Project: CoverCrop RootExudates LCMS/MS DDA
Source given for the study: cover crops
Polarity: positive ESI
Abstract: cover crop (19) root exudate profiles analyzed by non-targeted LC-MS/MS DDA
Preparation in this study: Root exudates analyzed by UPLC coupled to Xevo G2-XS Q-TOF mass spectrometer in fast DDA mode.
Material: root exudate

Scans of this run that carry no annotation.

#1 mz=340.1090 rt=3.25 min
VS (>50%): [120.081]
S (15-50%): [112.115	130.066	149.025	176.072	179.157]
M (4-15%): [87.047	103.061	110.064	110.071	132.084	139.121	150.024	157.051	161.080	164.110	166.087	172.082	178.127	196.132	209.169	218.080	234.127	236.095	266.151	294.181	323.178	323.201]

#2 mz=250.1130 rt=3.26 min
VS (>50%): [107.051	135.045]
S (15-50%): [79.054	81.071	91.055	98.098	106.066	151.088	168.066	186.131]
M (4-15%): [77.038	97.088	108.058	115.056	116.105	121.074	122.062	132.049	135.113	136.051	148.092	149.023	150.053	150.103	151.099	162.096	177.090	204.138]

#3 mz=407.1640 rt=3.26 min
VS (>50%): [175.120]
S (15-50%): [341.154]
M (4-15%): [70.065	112.078	112.113	114.113	116.065	116.076	120.084	130.103	135.084	158.094	164.106	171.082	176.118	177.108	195.080	198.098	232.064	264.122	389.161	390.152]
W (<4%): [157.106	158.103	217.139	286.154	307.110	323.192]

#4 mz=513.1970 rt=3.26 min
VS (>50%): [215.114]
S (15-50%): [114.067]
W (<4%): [96.054	177.096	197.130	216.109	216.122]

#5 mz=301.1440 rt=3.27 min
VS (>50%): [95.086	123.083]
S (15-50%): [67.053	81.072	91.055	99.084	112.112	121.034	161.086	177.104	182.124	191.080	210.093	211.089	220.068	238.188	240.110	241.135	255.132	256.101	256.114	256.140	283.174	301.148]
M (4-15%): [128.067	144.073	214.137	284.151]

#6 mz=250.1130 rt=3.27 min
VS (>50%): [79.055	107.048	135.044]
S (15-50%): [98.096	106.066	107.054	168.068	186.128]
M (4-15%): [77.039	81.070	91.057	98.102	107.071	108.053	122.062	122.086	130.071	132.042	133.074	133.082	134.063	136.042	136.051	150.053	151.086	204.136	204.153	232.137]

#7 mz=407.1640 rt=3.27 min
VS (>50%): [175.119]
S (15-50%): [116.069]
M (4-15%): [112.089	112.111	116.076	120.081	130.100	158.090	172.072	176.128	227.079	232.065	232.098	242.108	244.098	247.107	263.145	264.122	280.111	280.121	284.126	286.147	317.183	323.198	335.206	341.151	389.177	390.219]

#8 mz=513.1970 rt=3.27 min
VS (>50%): [215.115]
S (15-50%): [114.067]
M (4-15%): [216.117]
W (<4%): [96.053	96.061	184.082]

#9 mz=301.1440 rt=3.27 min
VS (>50%): [95.089	123.081]
S (15-50%): [81.077	93.069	95.082	99.080	112.111	122.093	130.059	131.054	156.081	168.089	168.143	177.071	177.092	182.124	191.084	200.123	212.128	220.074	220.108	220.116	228.124	240.107	255.136	256.126	256.134	284.137]

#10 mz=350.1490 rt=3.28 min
VS (>50%): [128.073	170.083	174.081	190.050	268.123]
S (15-50%): [107.052	110.073	112.111	120.080	124.080	128.082	135.080	135.097	142.086	144.084	145.067	146.079	190.061	207.121	232.099	232.118	246.132	250.068	250.105	268.079	269.124	332.155	350.152]

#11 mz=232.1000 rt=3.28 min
VS (>50%): [151.086]
S (15-50%): [79.056	107.051	133.077	134.087	151.094]
M (4-15%): [55.057	77.042	91.056	98.101	106.074	117.057	117.066	119.063	128.069	130.024	130.032	133.066	135.046	145.090	146.092	161.081	172.098	186.054	186.092	186.123	187.066	215.122]

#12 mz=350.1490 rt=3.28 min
VS (>50%): [128.071	144.079	188.088	268.089]
S (15-50%): [72.082	112.079	122.094	128.080	129.076	135.078	135.089	142.086	170.083	174.073	176.080	186.115	190.047	190.058	200.128	232.105	246.131	250.072	250.110	268.120	286.172	332.148	332.163	350.150]

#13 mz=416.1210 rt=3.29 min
VS (>50%): [315.099]
S (15-50%): [143.120	357.018]
M (4-15%): [86.098	131.057	137.093	143.129	146.066	172.077	175.104	183.111	209.085	210.075	213.075	215.054	224.087	255.173	270.086	271.121	284.161	288.090	298.114	316.097	328.190	334.143	343.149	371.188	399.164]

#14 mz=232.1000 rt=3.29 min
VS (>50%): [151.088]
S (15-50%): [91.054	107.051	130.029	130.065	132.079	134.088	134.096	150.093	158.100	186.057]
M (4-15%): [79.053	83.086	96.083	103.017	117.072	118.072	123.094	129.069	133.068	133.079	135.042	158.065	160.037	173.108	173.119	175.000	187.106]

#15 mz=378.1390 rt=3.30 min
VS (>50%): [70.068	120.082	263.141	296.112]
S (15-50%): [70.063	114.064	125.072	153.098	159.097	161.103	166.089	167.124	185.093	185.101	186.096	248.135	259.148	278.101	279.120	288.137	289.163	297.117	301.118	319.140	332.138	343.126	360.195	361.174]

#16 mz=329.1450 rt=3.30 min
VS (>50%): [315.112]
S (15-50%): [198.090	230.085	248.091	270.115	271.122	284.136]
M (4-15%): [112.115	122.096	123.081	131.089	166.134	166.145	198.107	214.123	225.127	228.134	228.145	247.072	247.090	247.110	248.108	254.119	272.095	284.121	284.176	286.158	286.188]

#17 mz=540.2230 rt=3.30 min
VS (>50%): [378.193]
S (15-50%): [330.171	360.184	379.194]
M (4-15%): [246.045	284.165	312.159	331.172]
W (<4%): [228.035	268.158	290.037	312.172	430.209	522.241]

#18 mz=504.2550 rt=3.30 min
VS (>50%): [210.185	343.225	372.240]
S (15-50%): [242.176]
M (4-15%): [84.046	85.028	86.096	115.039	115.044	133.053	134.055	150.075	182.022	187.115	192.172	211.197	213.124	224.168	225.107	241.105	242.147	242.188	288.137	373.242	386.160	414.243	414.263	461.316]

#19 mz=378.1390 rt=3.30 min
VS (>50%): [296.114]
S (15-50%): [114.065	114.074	116.066	185.095	278.066	278.108	297.117	301.124	308.182	360.216	361.137	378.142]
M (4-15%): [70.065	120.089	137.071	176.107	186.086	201.101	232.092	251.147	257.131	272.104	278.096	282.143	286.114	296.139	360.182]

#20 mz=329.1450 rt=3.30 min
VS (>50%): [315.111]
S (15-50%): [198.089	228.136	230.090	248.095]
M (4-15%): [98.074	126.065	129.108	136.059	163.093	165.101	171.142	187.083	203.108	214.126	215.097	247.109	247.123	248.066	248.082	283.109	283.125	284.128	286.146	286.192	286.203	311.157	311.204]

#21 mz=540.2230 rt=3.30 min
VS (>50%): [378.192]
S (15-50%): [330.170	360.183	379.196]
M (4-15%): [246.046	268.156	290.039	312.166	331.175]
W (<4%): [228.030	284.165	312.153	348.182	361.187	379.211	522.203]

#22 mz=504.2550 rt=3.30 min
VS (>50%): [210.184	343.227]
S (15-50%): [194.161	210.195	224.167	242.179	343.210	372.242	504.249]
M (4-15%): [85.030	86.098	107.088	120.072	147.115	164.110	177.100	192.179	226.183	245.103	273.087	273.136	306.107	327.148	342.159	342.231	385.232	430.162	487.255]

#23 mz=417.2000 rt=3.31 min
VS (>50%): [86.096	112.113	121.065	288.096	400.194	417.199]
S (15-50%): [114.060	121.077	122.030	124.111	132.015	143.120	153.042	167.074	171.113	177.106	182.051	224.075	242.089	289.089	301.134	304.196	316.185	317.100	318.100	359.157	400.159	400.209]

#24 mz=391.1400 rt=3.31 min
VS (>50%): [135.079	152.110	217.106	244.157	254.152	287.111	290.171]
S (15-50%): [72.046	88.040	117.067	118.053	120.068	134.048	162.080	185.089	194.126	211.143	215.067	226.155	229.087	230.152	239.138	244.172	246.085	273.105	287.125	310.155	374.196]

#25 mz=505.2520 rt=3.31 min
VS (>50%): [343.225]
S (15-50%): [224.167	242.175]
M (4-15%): [102.058	107.087	112.079	120.066	164.107	165.120	166.124	182.161	206.153	215.118	226.181	243.186	344.227	364.222	505.253]
W (<4%): [97.070	123.081	134.099	161.138	177.096	229.134	245.105	387.230	487.189	488.221]

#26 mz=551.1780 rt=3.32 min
VS (>50%): [371.232	489.192]
S (15-50%): [114.075	177.101	184.093	192.126	207.063	215.112	229.094	253.096	259.100	274.099	289.117	309.156	328.159	336.136	357.218	359.147	399.145	403.253	407.145	408.240	458.117	489.208	490.201	491.182	534.213	534.258]

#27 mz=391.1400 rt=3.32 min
VS (>50%): [135.076	244.168	254.150	287.118	290.173]
S (15-50%): [72.045	118.050	120.067	135.083	137.100	152.107	169.132	194.130	211.069	211.141	211.152	215.067	215.081	217.106	226.156	230.152	239.137	244.154	258.150	273.107	310.104	373.180	374.195]

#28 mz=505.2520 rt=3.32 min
VS (>50%): [343.224]
S (15-50%): [242.176]
M (4-15%): [107.086	120.065	164.105	165.128	176.147	194.155	206.156	224.161	224.171	326.198	344.229]
W (<4%): [102.055	123.080	147.123	148.116	173.137	177.098	188.145	207.161	225.168	226.178	243.176	243.188	386.211	386.232	449.667]

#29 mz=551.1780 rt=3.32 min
VS (>50%): [270.189	357.210	357.227	371.229	407.155	489.182	489.203	515.241	533.282	534.166	534.249]
S (15-50%): [168.072	177.102	215.115	245.139	257.110	301.022	343.206	350.114	398.695	420.145	435.280	450.226	491.182	515.265	533.128	533.267	534.274]

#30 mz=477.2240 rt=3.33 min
VS (>50%): [207.063	214.156]
S (15-50%): [76.057	110.073	139.110	139.117	149.024	156.077	160.072	174.078	177.103	184.078	184.106	196.089	207.077	215.052	246.098	262.094	366.683	378.133	396.129	402.124	433.249	459.177	459.220	460.248]
M (4-15%): [104.113	461.166]
